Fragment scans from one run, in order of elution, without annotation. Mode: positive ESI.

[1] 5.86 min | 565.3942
85.0957(0.20)
89.0541(0.97)
133.0825(1.00)
144.0741(0.59)
166.0874(0.88)
177.1093(0.59)
188.1009(0.63)
210.1142(0.57)
232.1282(0.46)
254.1416(0.36)
377.2151(0.22)
439.2530(0.41)
439.7538(0.22)
565.3926(0.31)

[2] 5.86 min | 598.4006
89.0544(0.06)
133.0823(0.09)
155.0956(0.02)
166.0871(0.02)
177.1104(0.07)
188.1018(0.01)
199.1231(0.02)
221.1370(0.03)
243.1503(0.01)
565.3915(0.02)
565.8958(0.01)
595.9218(0.03)
596.4218(0.02)
598.3979(1.00)

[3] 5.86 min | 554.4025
80.0488(0.10)
85.0958(0.14)
89.0541(0.72)
102.0626(0.17)
124.0766(0.22)
133.0824(1.00)
146.0906(0.09)
155.0964(0.36)
177.1099(0.80)
199.1237(0.29)
221.1371(0.38)
243.1503(0.15)
265.1639(0.13)
428.2631(0.11)

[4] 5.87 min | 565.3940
85.0948(0.21)
89.0543(1.00)
133.0827(0.79)
144.0737(0.48)
166.0873(0.71)
177.1099(0.49)
188.1013(0.69)
210.1150(0.61)
232.1291(0.46)
254.1410(0.37)
276.1541(0.22)
439.2543(0.38)
439.7554(0.21)
565.3929(0.35)

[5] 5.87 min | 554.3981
85.0960(0.14)
89.0539(0.77)
102.0629(0.10)
124.0761(0.19)
133.0826(1.00)
134.0853(0.09)
146.0908(0.11)
155.0961(0.35)
177.1093(0.90)
199.1231(0.35)
221.1374(0.36)
243.1510(0.17)
265.1660(0.14)
428.2617(0.09)

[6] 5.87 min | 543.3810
85.0962(0.20)
89.0543(1.00)
133.0818(0.78)
144.0740(0.53)
166.0880(0.73)
177.1104(0.52)
188.1017(0.82)
210.1147(0.56)
232.1284(0.58)
254.1421(0.33)
377.2147(0.18)
417.2390(0.40)
417.7411(0.21)
543.3835(0.23)

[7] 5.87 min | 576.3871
89.0543(0.06)
133.0825(0.07)
155.0973(0.02)
166.0878(0.02)
177.1096(0.06)
199.1238(0.03)
210.1144(0.02)
221.1370(0.03)
243.1517(0.01)
543.3802(0.02)
565.3933(0.02)
573.9058(0.02)
574.4111(0.01)
576.3855(1.00)

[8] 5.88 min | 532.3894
80.0486(0.10)
85.0955(0.10)
89.0543(0.68)
102.0629(0.15)
124.0773(0.18)
133.0821(1.00)
146.0900(0.12)
155.0968(0.33)
177.1102(0.72)
199.1230(0.24)
221.1373(0.35)
243.1514(0.11)
265.1642(0.10)
406.2493(0.06)

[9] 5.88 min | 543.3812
85.0955(0.22)
89.0542(0.95)
133.0818(1.00)
144.0735(0.65)
166.0878(0.70)
177.1098(0.58)
188.1013(0.95)
210.1152(0.63)
221.1384(0.21)
232.1282(0.48)
254.1411(0.30)
417.2411(0.41)
417.7414(0.29)
543.3801(0.48)

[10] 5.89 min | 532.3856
85.0955(0.15)
89.0542(0.78)
102.0625(0.13)
124.0770(0.18)
133.0826(1.00)
146.0899(0.11)
155.0963(0.33)
177.1103(0.85)
199.1239(0.33)
221.1363(0.28)
243.1519(0.12)
265.1641(0.10)
406.2495(0.08)
521.3727(0.08)

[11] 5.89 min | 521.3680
89.0543(1.00)
133.0828(0.88)
144.0744(0.56)
166.0880(0.81)
177.1104(0.55)
188.1023(0.68)
210.1155(0.39)
221.1372(0.17)
232.1293(0.37)
254.1415(0.27)
377.2135(0.23)
395.2271(0.40)
395.7285(0.18)
421.2390(0.17)

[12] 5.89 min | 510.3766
80.0491(0.09)
85.0959(0.12)
87.0379(0.09)
89.0542(0.84)
102.0632(0.13)
124.0772(0.26)
133.0822(1.00)
146.0907(0.14)
155.0966(0.46)
177.1097(0.84)
199.1229(0.28)
221.1370(0.32)
243.1503(0.11)
265.1613(0.08)

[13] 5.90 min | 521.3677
85.0957(0.22)
89.0544(1.00)
133.0827(0.78)
144.0738(0.53)
166.0874(0.65)
177.1104(0.44)
188.1010(0.78)
210.1135(0.50)
221.1370(0.22)
232.1288(0.37)
254.1409(0.24)
395.2282(0.46)
395.7263(0.16)
521.3689(0.29)

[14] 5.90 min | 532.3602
87.0378(0.01)
89.0545(0.06)
124.0768(0.01)
133.0823(0.09)
146.0893(0.01)
155.0966(0.03)
166.0867(0.01)
177.1096(0.06)
188.1022(0.02)
199.1241(0.02)
221.1371(0.03)
243.1510(0.01)
521.3696(0.01)
532.3585(1.00)

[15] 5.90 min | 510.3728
80.0493(0.09)
85.0958(0.11)
89.0538(0.74)
102.0627(0.25)
117.0872(0.08)
124.0773(0.15)
133.0821(1.00)
146.0905(0.13)
155.0961(0.33)
168.1043(0.07)
177.1094(0.86)
199.1219(0.24)
221.1368(0.25)
265.1649(0.09)

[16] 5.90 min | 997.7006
993.7474(0.03)
994.7526(0.01)
995.6697(0.01)
997.6998(1.00)

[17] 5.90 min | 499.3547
85.0954(0.19)
89.0540(1.00)
133.0825(0.76)
144.0748(0.62)
166.0882(0.66)
177.1102(0.47)
188.1004(0.46)
210.1149(0.36)
221.1361(0.20)
232.1270(0.24)
373.2169(0.23)
373.7131(0.16)
377.2138(0.13)
481.2599(0.14)

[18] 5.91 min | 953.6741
949.7226(0.02)
950.7241(0.01)
951.6347(0.01)
953.6742(1.00)

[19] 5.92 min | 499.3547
85.0966(0.19)
89.0543(1.00)
97.0957(0.17)
133.0823(0.58)
144.0743(0.64)
166.0871(0.74)
177.1099(0.56)
188.1017(0.67)
210.1140(0.40)
221.1367(0.19)
232.1283(0.29)
254.1423(0.17)
373.2115(0.42)
377.2129(0.17)

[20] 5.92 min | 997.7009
993.7440(0.03)
994.7488(0.01)
997.6993(1.00)

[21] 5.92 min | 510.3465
85.0952(0.01)
89.0539(0.05)
102.0615(0.01)
124.0755(0.01)
133.0827(0.09)
144.0741(0.01)
155.0977(0.02)
166.0882(0.01)
177.1101(0.05)
188.0995(0.01)
199.1230(0.01)
221.1345(0.04)
499.8593(0.01)
510.3456(1.00)

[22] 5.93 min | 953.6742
949.7216(0.02)
950.7240(0.01)
953.6747(1.00)

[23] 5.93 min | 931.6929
89.0547(0.25)
117.0867(0.07)
131.0678(0.06)
133.0825(0.49)
177.1094(0.35)
221.1373(0.11)
265.1618(0.10)
309.1893(0.09)
341.3418(0.19)
353.2140(0.08)
385.3672(0.15)
679.4141(0.06)
929.5917(0.26)
931.6910(1.00)

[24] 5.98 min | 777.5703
773.6177(0.01)
774.6202(0.01)
775.5344(0.01)
777.5696(1.00)

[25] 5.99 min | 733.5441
731.5068(0.01)
733.5438(1.00)

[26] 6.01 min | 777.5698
773.6142(0.01)
774.6166(0.01)
775.5308(0.03)
777.5700(1.00)

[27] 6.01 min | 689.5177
687.4850(0.01)
689.5176(1.00)

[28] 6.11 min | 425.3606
175.1082(0.01)
180.9874(0.01)
411.3624(0.01)
425.3602(1.00)

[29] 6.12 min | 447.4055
89.0548(0.37)
97.0986(0.11)
133.0824(0.83)
149.1247(0.10)
151.0941(0.11)
177.1106(0.27)
195.1206(0.78)
197.2215(0.14)
203.1832(0.11)
253.2885(0.15)
345.3167(0.10)
445.2317(0.37)
445.3215(0.14)
447.4085(1.00)

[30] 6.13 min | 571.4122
81.0249(0.53)
101.0915(0.16)
115.1076(0.71)
116.1102(0.14)
117.0866(0.34)
173.1517(1.00)
174.1531(0.13)
175.1294(0.14)
185.1323(0.51)
214.1531(0.40)
231.1946(0.49)
233.1723(0.23)
243.1735(0.29)
272.1949(0.10)

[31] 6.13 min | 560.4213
99.0758(0.11)
101.0923(0.08)
108.0799(0.09)
115.0715(0.10)
115.1076(0.60)
117.0862(1.00)
173.1511(0.45)
175.1306(0.55)
231.1959(0.06)
233.1729(0.38)
291.2142(0.13)
349.2613(0.07)
557.4371(0.44)
558.4406(0.17)

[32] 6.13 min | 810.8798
87.0384(0.02)
89.0541(0.03)
117.0856(0.02)
133.0820(0.02)
147.0436(0.02)
447.3000(0.02)
806.5588(0.04)
807.2748(0.03)
807.5661(0.03)
807.9000(0.06)
808.4042(0.06)
808.5743(0.03)
808.9051(0.08)
810.8794(1.00)

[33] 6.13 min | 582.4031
111.1122(0.01)
115.1088(0.02)
161.0582(0.02)
173.1546(0.02)
179.0677(0.04)
185.1320(0.01)
194.1273(0.01)
243.1747(0.02)
558.0123(0.01)
561.4952(0.01)
579.3911(0.02)
579.4174(0.02)
580.4263(0.01)
582.4023(1.00)

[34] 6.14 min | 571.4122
81.0255(0.60)
115.1078(0.70)
116.1105(0.10)
117.0874(0.30)
173.1512(1.00)
175.1313(0.23)
185.1306(0.50)
214.1539(0.77)
231.1941(0.38)
243.1750(0.18)
272.1971(0.19)
369.2600(0.11)
429.2831(0.11)
569.4335(0.12)

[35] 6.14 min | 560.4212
99.0748(0.17)
101.0928(0.09)
115.0722(0.11)
115.1071(0.54)
117.0870(1.00)
118.0881(0.08)
173.1515(0.38)
174.1414(0.09)
175.1295(0.59)
233.1733(0.21)
291.2182(0.15)
349.2638(0.07)
557.4404(0.34)
558.4449(0.12)

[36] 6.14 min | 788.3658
133.0835(0.05)
145.0662(0.02)
147.0431(0.02)
207.1065(0.02)
775.5285(0.03)
784.6000(0.03)
785.5248(0.05)
785.5712(0.04)
785.6113(0.03)
785.8881(0.09)
786.0545(0.04)
786.3855(0.09)
786.5364(0.56)
788.3644(1.00)

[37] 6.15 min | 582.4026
115.1123(0.01)
161.0542(0.02)
163.1394(0.02)
173.1510(0.03)
185.1346(0.02)
214.1542(0.03)
243.2074(0.01)
261.1795(0.02)
558.0185(0.02)
579.3974(0.02)
579.4735(0.03)
579.6555(0.02)
580.4277(0.02)
582.4022(1.00)

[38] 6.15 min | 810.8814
89.0521(0.08)
133.0825(0.08)
147.0458(0.10)
175.1323(0.07)
251.1312(0.07)
807.2747(0.36)
807.5729(0.05)
807.8943(0.07)
808.2767(0.14)
808.3782(0.04)
808.5355(0.06)
808.9007(0.09)
809.0563(0.04)
810.8812(1.00)

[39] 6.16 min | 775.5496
117.0864(0.84)
133.0805(0.33)
163.0751(0.34)
175.1308(0.62)
185.1131(0.38)
186.1214(1.00)
215.1434(0.50)
233.1744(0.45)
244.1649(0.60)
273.1875(0.66)
302.2050(0.55)
447.2937(0.56)
621.4213(0.42)
737.5057(0.40)

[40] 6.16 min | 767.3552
99.0753(0.12)
101.0922(0.08)
108.0813(0.21)
115.0703(0.10)
117.0864(0.27)
137.1026(0.15)
157.1189(0.10)
166.1248(0.13)
175.1310(0.28)
204.1520(0.15)
233.1749(0.29)
262.1938(0.12)
291.2178(0.14)
767.3556(1.00)

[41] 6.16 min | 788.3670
133.0829(0.03)
147.0436(0.02)
163.0719(0.03)
177.1129(0.03)
207.1020(0.02)
784.5443(0.03)
784.5804(0.03)
785.5326(0.15)
785.6003(0.03)
785.8932(0.03)
786.0332(0.10)
786.3878(0.04)
786.5385(1.00)
788.3643(0.46)

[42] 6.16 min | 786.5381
99.0768(0.04)
117.0853(0.03)
133.0793(0.05)
177.1117(0.04)
186.1229(0.03)
244.1628(0.04)
365.1363(0.07)
389.2550(0.03)
783.5762(0.06)
783.8737(0.03)
784.0632(0.06)
784.2120(0.03)
784.5555(0.07)
786.5384(1.00)

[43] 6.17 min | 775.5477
117.0868(0.78)
157.0975(0.43)
175.1301(0.60)
186.1227(0.81)
215.1433(0.73)
244.1651(1.00)
273.1866(0.55)
302.2083(0.46)
331.2250(0.44)
389.2497(0.49)
447.2925(0.66)
505.3308(0.54)
563.3787(0.62)
621.4184(0.59)

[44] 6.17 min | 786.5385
89.0545(0.02)
133.0818(0.03)
175.1323(0.02)
215.1406(0.02)
233.1743(0.02)
273.1851(0.02)
365.1328(0.03)
447.2913(0.03)
588.5402(0.02)
783.5725(0.04)
783.8605(0.02)
784.0522(0.03)
784.5601(0.04)
786.5372(1.00)

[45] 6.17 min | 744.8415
89.0533(0.04)
117.0870(0.03)
119.0477(0.03)
133.0815(0.05)
147.0460(0.03)
175.1318(0.03)
177.1099(0.05)
207.1008(0.04)
741.8615(0.03)
742.3709(0.05)
742.4957(0.03)
742.8569(0.05)
742.9932(0.03)
744.8397(1.00)

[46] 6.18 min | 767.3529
101.0900(0.25)
108.0813(0.40)
115.0719(0.29)
117.0866(0.64)
137.1023(0.52)
157.1195(0.19)
166.1256(0.44)
175.1312(1.00)
195.1467(0.30)
204.1534(0.40)
233.1734(0.77)
262.1946(0.45)
291.2151(0.39)
767.3525(0.70)

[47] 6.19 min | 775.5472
115.0713(0.37)
117.0868(0.82)
175.1308(0.50)
186.1220(1.00)
215.1435(0.85)
233.1733(0.39)
244.1644(0.82)
273.1861(0.74)
302.2074(0.58)
389.2508(0.36)
447.2932(0.50)
563.3758(0.45)
621.4182(0.47)
679.4563(0.34)

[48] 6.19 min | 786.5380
175.1306(0.01)
186.1215(0.02)
273.1910(0.02)
337.1069(0.01)
365.1320(0.03)
447.2951(0.02)
505.3296(0.01)
750.5876(0.02)
783.5413(0.02)
783.5798(0.03)
784.0632(0.04)
784.2056(0.02)
784.5641(0.05)
786.5388(1.00)

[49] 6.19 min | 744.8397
99.0728(0.04)
117.0884(0.03)
133.0823(0.05)
145.0628(0.04)
163.0762(0.03)
207.1061(0.03)
251.1257(0.03)
731.4971(0.03)
741.5726(0.04)
742.3718(0.06)
742.4464(0.03)
742.5048(0.03)
742.8678(0.06)
744.8392(1.00)

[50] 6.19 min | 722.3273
89.0548(0.05)
117.0868(0.11)
133.0817(0.09)
137.1055(0.05)
147.0439(0.07)
175.1301(0.06)
177.1103(0.05)
207.1036(0.03)
233.1736(0.07)
718.5191(0.05)
719.2268(0.04)
719.8492(0.04)
720.3331(0.03)
722.3257(1.00)

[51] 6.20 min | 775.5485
117.0866(0.70)
175.1307(0.60)
186.1220(1.00)
215.1434(0.68)
244.1654(0.64)
273.1852(0.51)
302.2068(0.39)
389.2537(0.39)
447.2934(0.63)
505.3354(0.47)
563.3772(0.43)
621.4200(0.44)
679.4605(0.39)
775.5521(0.66)

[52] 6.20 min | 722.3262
99.0764(0.05)
115.0699(0.04)
117.0869(0.12)
133.0833(0.10)
147.0434(0.04)
163.0769(0.06)
175.1316(0.09)
177.1118(0.06)
195.1451(0.04)
647.4742(0.07)
719.5170(0.05)
719.8513(0.06)
719.9898(0.05)
722.3272(1.00)

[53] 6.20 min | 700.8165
119.0470(0.03)
133.0815(0.06)
163.0753(0.05)
177.1094(0.05)
207.1047(0.07)
233.0779(0.04)
251.1308(0.06)
518.4877(0.03)
680.5488(0.06)
697.5211(0.04)
697.8328(0.03)
698.5178(0.04)
698.8340(0.03)
700.8149(1.00)

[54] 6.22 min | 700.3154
89.0541(0.06)
119.0480(0.07)
145.0622(0.07)
147.0422(0.05)
177.1083(0.11)
207.1046(0.09)
262.2525(0.06)
518.4916(0.05)
680.5461(0.07)
687.4845(0.05)
696.5439(0.10)
697.5521(0.06)
698.4816(0.08)
700.3115(1.00)

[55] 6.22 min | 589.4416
99.0762(0.16)
115.1079(0.56)
117.0867(0.99)
173.1511(0.80)
175.1298(0.46)
233.1725(0.59)
291.2195(0.22)
310.3026(0.20)
558.0093(0.19)
586.0371(0.17)
586.4365(1.00)
586.8694(0.17)
587.4457(0.28)
589.4440(0.20)

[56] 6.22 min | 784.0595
117.0866(0.51)
157.1171(0.52)
175.1323(0.76)
233.1727(0.49)
244.1640(0.33)
273.1879(0.54)
447.2920(0.54)
505.3279(0.35)
563.3752(0.34)
737.5009(0.34)
750.5884(0.35)
775.5508(0.31)
781.5787(0.59)
784.0669(1.00)

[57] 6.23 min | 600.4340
81.0247(0.59)
115.1077(0.98)
117.0858(0.68)
173.1514(0.90)
175.1301(0.34)
185.1320(0.80)
214.1536(1.00)
231.1934(0.53)
233.1694(0.21)
243.1725(0.63)
272.1953(0.23)
301.2174(0.18)
429.2800(0.18)
600.4313(0.54)

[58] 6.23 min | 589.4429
99.0748(0.13)
115.1067(0.48)
117.0868(1.00)
118.0885(0.10)
173.1510(0.52)
175.1313(0.76)
176.1390(0.12)
231.1944(0.10)
233.1709(0.36)
234.1714(0.09)
291.2147(0.20)
586.0529(0.10)
586.4405(0.42)
587.4411(0.15)

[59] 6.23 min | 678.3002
89.0549(0.05)
99.0735(0.04)
133.0828(0.05)
207.0996(0.04)
306.2116(0.05)
337.1034(0.54)
338.1062(0.11)
365.1361(1.00)
366.1388(0.26)
447.2829(0.05)
496.3307(0.04)
674.8978(0.05)
675.4896(0.04)
678.3002(0.96)

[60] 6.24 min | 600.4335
81.0249(0.49)
115.1076(0.60)
117.0852(0.24)
173.1508(1.00)
174.1542(0.17)
175.1297(0.15)
185.1311(0.64)
214.1549(0.83)
231.1941(0.26)
233.1731(0.17)
243.1732(0.29)
272.1964(0.15)
301.2135(0.12)
600.4305(0.22)

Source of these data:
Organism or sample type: Homo sapiens
Instrument: maXis
Study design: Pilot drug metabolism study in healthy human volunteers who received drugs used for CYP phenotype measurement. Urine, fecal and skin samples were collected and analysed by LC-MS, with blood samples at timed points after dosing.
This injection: clinical group: healthy; material: skin
Study: DrugMetabolism
